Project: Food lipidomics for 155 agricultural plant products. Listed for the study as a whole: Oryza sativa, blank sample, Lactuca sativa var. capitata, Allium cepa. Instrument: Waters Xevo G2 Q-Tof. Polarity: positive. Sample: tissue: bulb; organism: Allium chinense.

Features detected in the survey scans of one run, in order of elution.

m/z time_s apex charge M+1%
697.544 228 7.4e3 - -
834.595 228 3.0e3 - -
760.511 228 1.9e3 - -
780.551 230 3.5e4 1 44
764.541 230 2.7e4 1 40
747.514 230 1.7e4 1 45
738.506 230 3.2e3 - -
742.537 231 7.3e3 1 25
932.627 231 6.7e3 1 46
938.584 231 1.2e3 - -
429.372 233 2.5e4 1 31
728.521 233 1.0e4 1 52
768.552 233 5.4e3 1 78
599.504 233 2.2e3 1 52
533.421 233 1.1e3 - -
958.645 234 2.5e4 1 61
838.559 234 1.3e3 - -
963.600 235 6.5e3 1 62
854.573 235 4.4e3 1 31
578.523 235 1.9e3 - -
800.581 237 1.1e3 - -
149.931 237 1.0e3 - -
714.504 238 2.5e3 1 30
391.281 238 1.3e3 - -
756.552 239 1.6e4 1 47
795.579 239 7.7e3 - -
804.550 239 3.1e3 - -
782.567 241 6.8e5 1 48
740.521 241 1.1e5 1 46
1522.084 241 1.2e4 - -
744.551 241 1.2e4 1 42
840.620 241 7.0e3 1 43
704.520 241 6.8e3 - -
1524.100 241 6.4e3 - -
1566.141 241 5.8e3 - -
1481.033 241 5.4e3 - -
702.506 241 4.9e3 1 37
783.479 241 3.6e3 - -
1567.121 241 3.0e3 - -
762.518 241 1.1e3 - -
782.867 241 1.1e3 - -
1469.060 243 3.4e3 1 85
766.560 243 1.8e3 - -
934.644 245 2.7e4 1 50
939.600 245 3.4e3 - -
488.449 246 2.8e3 - -
730.536 246 2.6e3 1 47
805.549 246 1.6e3 - -
770.567 247 7.4e3 1 54
960.658 248 8.5e3 1 62
965.616 248 3.3e3 - -
732.556 248 1.9e3 1 62
416.366 249 1.5e3 - -
776.563 249 1.2e3 - -
780.560 249 4.2e3 - -
149.933 249 1.2e3 - -
1540.128 251 2.0e3 1 103
758.567 252 5.9e5 1 46
716.521 252 2.0e5 1 23
1432.036 252 1.9e4 - -
1474.083 252 1.8e4 1 92
796.591 252 1.7e4 1 52
1516.130 252 9.0e3 1 98
816.621 252 5.8e3 1 42
575.503 252 3.6e3 1 28
617.512 252 2.5e3 - -
1498.087 252 2.1e3 - -
759.458 252 1.6e3 - -
1519.141 252 1.4e3 - -
1500.104 255 3.7e3 1 98
1518.157 255 2.7e3 - -
758.717 255 1.5e3 - -
1542.149 256 8.0e3 1 72
1568.173 256 2.8e3 - -
1569.139 256 1.6e3 - -
1458.063 256 1.4e3 - -
758.351 256 1.0e3 - -
784.584 257 2.5e5 1 51
742.537 257 3.0e4 - -
744.546 257 5.0e3 - -
746.569 257 2.5e3 1 68
842.647 259 3.4e3 - -
941.622 259 1.6e3 - -
806.565 259 1.2e3 - -
788.586 259 1.2e3 - -
706.538 259 1.2e3 - -
807.568 259 1.1e3 - -
397.383 261 4.9e3 - -
730.535 261 2.4e3 1 51
714.509 261 2.2e3 - -
430.380 262 1.5e4 1 46
429.373 262 1.3e4 - -
768.549 262 2.5e3 1 34
852.609 262 1.7e3 - -
794.567 263 4.4e3 1 56
962.683 263 3.2e3 - -
772.584 264 8.9e3 1 55
810.599 264 3.9e3 1 52
536.165 265 3.3e3 - -
537.171 265 2.0e3 - -
